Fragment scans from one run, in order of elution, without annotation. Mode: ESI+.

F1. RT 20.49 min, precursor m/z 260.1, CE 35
98.0	100
99.0	7
140.1	3
242.1	33
243.2	3

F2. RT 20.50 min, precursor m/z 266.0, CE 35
249.1	100

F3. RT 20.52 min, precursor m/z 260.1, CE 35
98.0	100
99.1	6
140.1	3
242.1	32
243.3	4

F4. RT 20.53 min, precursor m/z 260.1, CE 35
98.0	100
99.1	6
140.1	4
242.1	38
243.2	5

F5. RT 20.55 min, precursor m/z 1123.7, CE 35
898.6	3
994.6	8
995.6	5
1037.6	3
1065.6	100
1066.6	65
1067.7	20
1095.6	4
1096.7	2
1105.6	23
1106.6	16
1107.7	5

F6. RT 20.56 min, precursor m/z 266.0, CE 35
249.1	100

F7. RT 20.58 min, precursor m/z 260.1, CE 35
98.0	100
99.0	5
140.0	2
242.1	31
243.1	5

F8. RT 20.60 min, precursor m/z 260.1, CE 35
98.0	100
99.0	5
140.0	3
242.1	33
243.1	4

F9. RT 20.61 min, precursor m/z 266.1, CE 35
249.1	100

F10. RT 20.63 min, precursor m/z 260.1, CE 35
98.0	100
99.0	5
140.1	3
242.1	35
243.2	5

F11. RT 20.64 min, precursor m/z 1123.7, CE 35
863.6	2
994.6	7
995.6	4
1037.6	4
1038.7	3
1065.6	100
1066.6	69
1067.7	21
1095.8	4
1105.6	26
1106.7	20
1107.7	4

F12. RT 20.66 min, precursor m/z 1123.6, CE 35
863.5	2
994.6	7
995.6	4
1037.6	3
1038.5	3
1065.6	100
1066.6	59
1067.7	18
1095.8	4
1105.6	24
1106.6	15
1107.8	5

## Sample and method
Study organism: Lotus japonicus
Acquired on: LTQ-FT (Thermo Fisher Scientific)
Sample: ecotype: B-129; tissue: leaf; organism: Lotus japonicus
Title: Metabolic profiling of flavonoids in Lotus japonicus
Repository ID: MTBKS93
